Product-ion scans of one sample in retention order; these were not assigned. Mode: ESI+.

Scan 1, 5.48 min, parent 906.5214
207.9952 : 0.063
628.5298 : 0.013
629.5192 : 0.018
699.5386 : 0.128
712.4765 : 0.031
712.5030 : 0.033
712.5311 : 0.033
721.5172 : 0.152
739.5153 : 0.014
819.4703 : 0.051
819.5063 : 0.008
819.5339 : 0.015
846.4595 : 0.046
906.5165 : 1.000

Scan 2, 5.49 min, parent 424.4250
59.0633 : 1.000
89.0604 : 0.085
133.0857 : 0.112
149.0222 : 0.099
151.0950 : 0.030
239.1492 : 0.451
355.2515 : 0.058
364.2539 : 0.109
407.3412 : 0.267
424.4235 : 0.572

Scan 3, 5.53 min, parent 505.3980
59.0628 : 1.000
195.0330 : 0.156
296.9632 : 0.144
311.0960 : 0.197
432.1455 : 0.116
444.9762 : 0.765
470.3754 : 0.060
479.4406 : 0.244

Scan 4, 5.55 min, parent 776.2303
207.0321 : 0.018
223.0638 : 0.077
266.9978 : 0.075
281.0511 : 0.189
285.0106 : 0.024
297.0826 : 0.074
299.0612 : 0.051
341.0184 : 0.180
355.0706 : 0.513
359.0279 : 0.036
371.1013 : 0.480
389.1107 : 0.029
415.0398 : 0.047
429.0884 : 0.250
445.1198 : 0.294
503.1067 : 0.188
519.1394 : 0.067
741.1930 : 0.196
776.2318 : 1.000

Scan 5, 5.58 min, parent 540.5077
59.0638 : 0.264
116.9670 : 0.086
133.0868 : 0.149
264.2639 : 0.097
327.1912 : 0.072
327.2060 : 0.161
523.4435 : 0.181
538.7213 : 0.138
540.5023 : 1.000

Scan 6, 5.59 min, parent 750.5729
184.0718 : 0.236
330.2780 : 0.232
531.4798 : 0.073
565.5064 : 0.076
692.5203 : 1.000
750.5818 : 0.224

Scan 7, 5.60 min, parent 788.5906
184.0730 : 0.151
599.5003 : 0.040
601.5182 : 0.083
602.5212 : 0.157
603.5241 : 0.771
730.5353 : 1.000

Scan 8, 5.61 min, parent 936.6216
184.0699 : 0.105
548.5204 : 0.071
742.5430 : 0.056
742.5782 : 0.043
789.4695 : 0.063
878.5674 : 1.000
878.6339 : 0.038
892.4620 : 0.048
936.6285 : 0.300

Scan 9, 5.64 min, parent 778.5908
146.9823 : 0.097
184.0729 : 0.493
207.0288 : 0.074
266.9921 : 0.082
281.0498 : 0.141
283.0528 : 0.096
297.0823 : 0.089
299.0594 : 0.110
341.0218 : 0.157
342.0243 : 0.160
355.0725 : 0.214
356.0724 : 0.186
357.0645 : 0.215
371.1078 : 0.375
372.0995 : 0.175
373.1017 : 0.336
429.0820 : 0.087
429.0955 : 0.091
431.0863 : 0.231
446.1295 : 0.072
447.1187 : 0.213
504.1043 : 0.077
505.1045 : 0.175
520.1468 : 0.073
521.1347 : 0.145
573.4837 : 0.218
595.4692 : 0.421
595.5070 : 0.077
637.5172 : 0.321
719.4606 : 1.000
720.5375 : 0.108
720.5730 : 0.069
727.1469 : 0.104
743.1915 : 0.170
743.2225 : 0.117
743.6393 : 0.069

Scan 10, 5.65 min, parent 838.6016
184.0730 : 0.112
561.5224 : 0.042
652.5398 : 0.045
653.5395 : 0.255
780.5520 : 1.000
838.5991 : 0.187

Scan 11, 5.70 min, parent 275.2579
69.9662 : 0.058
98.9754 : 0.277
105.0319 : 0.107
113.9516 : 0.945
131.9590 : 0.200
131.9690 : 0.120
154.9799 : 0.684
174.0040 : 0.276
214.9504 : 0.051
217.0199 : 1.000
240.1778 : 0.054
256.9641 : 0.988
257.2415 : 0.447

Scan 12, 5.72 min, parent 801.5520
219.1733 : 0.884
784.5194 : 0.146
801.5461 : 1.000

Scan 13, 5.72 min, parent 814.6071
184.0721 : 0.116
756.5477 : 1.000
814.5976 : 0.246

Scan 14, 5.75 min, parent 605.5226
59.0630 : 0.135
217.0164 : 0.652
411.0504 : 0.628
442.9944 : 0.037
546.4883 : 0.083
547.5330 : 0.021
588.4914 : 0.022
605.5250 : 1.000

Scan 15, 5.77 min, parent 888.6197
184.0724 : 0.071
611.5384 : 1.000
830.5669 : 0.548
871.5679 : 0.314

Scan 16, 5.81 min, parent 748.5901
184.0733 : 0.242
554.4006 : 0.073
563.5134 : 0.107
645.4301 : 0.062
690.5447 : 1.000
748.5836 : 0.517

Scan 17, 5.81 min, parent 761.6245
184.0735 : 0.301
703.5734 : 1.000
761.6268 : 0.126

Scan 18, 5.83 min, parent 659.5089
59.0639 : 0.101
376.2540 : 0.090
394.3718 : 0.057
471.4015 : 0.257
558.4539 : 0.030
583.4475 : 0.094
583.4766 : 0.023
601.4420 : 0.063
601.4619 : 0.085
642.5153 : 0.065
642.5334 : 0.024
659.5145 : 1.000

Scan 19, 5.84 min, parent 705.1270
125.0002 : 0.038
184.0739 : 1.000
185.0768 : 0.167

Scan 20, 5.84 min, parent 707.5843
125.0000 : 0.036
184.0737 : 1.000
185.0765 : 0.250
705.2702 : 0.036

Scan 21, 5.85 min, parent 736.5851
184.0742 : 0.275
573.4901 : 0.026
595.4673 : 0.039
677.4440 : 0.019
693.4318 : 0.010
693.4511 : 0.011
693.4615 : 0.017
706.5420 : 0.015
727.5589 : 0.012
728.5221 : 0.023
736.5805 : 1.000

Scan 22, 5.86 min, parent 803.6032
184.0728 : 0.252
444.2121 : 0.038
503.2950 : 0.050
531.2272 : 0.048
620.4763 : 0.032
744.4675 : 0.046
744.5467 : 0.050
744.5778 : 0.032
745.5545 : 1.000
773.5060 : 0.054
782.5574 : 0.062

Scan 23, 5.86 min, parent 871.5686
119.0847 : 0.092
184.0729 : 0.189
611.5081 : 0.056
611.5353 : 1.000
611.5743 : 0.084
672.5051 : 0.117
703.5603 : 0.464
725.5332 : 0.122
729.5303 : 0.061
753.2956 : 0.031
806.5724 : 0.256
837.5930 : 0.130

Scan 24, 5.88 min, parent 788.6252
184.0739 : 0.238
603.5261 : 0.094
647.5016 : 0.639
669.4443 : 0.020
728.5178 : 0.174
730.5358 : 0.075
788.6231 : 1.000

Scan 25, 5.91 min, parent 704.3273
124.9999 : 0.043
184.0739 : 1.000
185.0775 : 0.052

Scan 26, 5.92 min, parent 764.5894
184.0739 : 0.180
578.5225 : 0.046
579.5253 : 0.210
623.5018 : 0.129
706.5371 : 1.000

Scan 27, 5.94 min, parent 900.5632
184.0733 : 0.132
706.5367 : 1.000
869.3677 : 0.082
900.5648 : 0.289

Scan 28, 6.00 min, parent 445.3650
95.0872 : 0.234
139.0756 : 1.000
151.0756 : 0.295
163.1473 : 0.536
165.0936 : 0.077
247.2011 : 0.377
289.2871 : 0.510
307.2994 : 0.420
385.3394 : 0.589
399.3681 : 0.360

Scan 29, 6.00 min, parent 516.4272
327.2518 : 0.528
331.8842 : 0.044
355.2855 : 1.000
516.4218 : 0.431

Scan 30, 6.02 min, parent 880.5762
603.5332 : 1.000
822.6006 : 0.060
863.5555 : 0.122
880.5876 : 0.146

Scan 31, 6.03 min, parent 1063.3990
184.0755 : 0.056
195.0395 : 0.351
267.0085 : 0.034
341.3010 : 0.216
625.5279 : 0.069
627.5109 : 0.160
627.5320 : 1.000
1063.4067 : 0.925

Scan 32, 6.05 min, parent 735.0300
124.9999 : 0.046
184.0733 : 1.000
185.0760 : 0.321
186.0773 : 0.137

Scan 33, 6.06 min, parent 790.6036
184.0733 : 0.111
369.3506 : 0.148
404.3870 : 0.044
603.5336 : 0.171
604.5369 : 0.261
605.5392 : 1.000
649.5139 : 0.037
732.5511 : 0.768

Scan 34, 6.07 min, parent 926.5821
184.0727 : 0.121
732.5516 : 1.000
926.5761 : 0.260

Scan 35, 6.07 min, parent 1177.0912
369.3508 : 1.000
386.3767 : 0.038
404.3878 : 0.850
790.7385 : 0.387

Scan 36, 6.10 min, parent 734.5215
125.0000 : 0.041
184.0736 : 1.000
185.0766 : 0.437
186.0780 : 0.192
732.1881 : 0.072

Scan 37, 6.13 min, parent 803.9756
184.0738 : 0.751
185.0763 : 0.041
265.2466 : 0.043
603.5313 : 0.612
604.5383 : 1.000
605.5886 : 0.102
623.6111 : 0.084
641.6210 : 0.057
732.5363 : 0.058
732.5689 : 0.030
744.5778 : 0.034
745.5457 : 0.340
745.5869 : 0.043
758.5621 : 0.264
759.4935 : 0.031
759.7405 : 0.041
782.5676 : 0.368
783.5695 : 0.440
786.5556 : 0.407
786.6290 : 0.042
801.0093 : 0.032
803.9827 : 0.032

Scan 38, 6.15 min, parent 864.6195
184.0737 : 0.127
679.5626 : 0.323
723.5330 : 0.141
806.5665 : 1.000

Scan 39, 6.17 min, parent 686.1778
207.0310 : 0.049
223.0637 : 0.190
225.0434 : 0.039
267.0003 : 0.098
281.0515 : 0.334
297.0821 : 0.137
299.0620 : 0.056
341.0116 : 0.051
355.0695 : 1.000
371.1003 : 0.554
373.0795 : 0.075
429.0912 : 0.197
447.0987 : 0.045
669.1486 : 0.035
686.1830 : 0.990

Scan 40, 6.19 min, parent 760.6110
124.9998 : 0.035
184.0738 : 1.000
185.0766 : 0.368
186.0780 : 0.155
758.1348 : 0.057

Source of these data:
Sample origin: Mus musculus
This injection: health: control; genotype: db/m control; method: positive ion mode; material: Sciatic Nerve
Data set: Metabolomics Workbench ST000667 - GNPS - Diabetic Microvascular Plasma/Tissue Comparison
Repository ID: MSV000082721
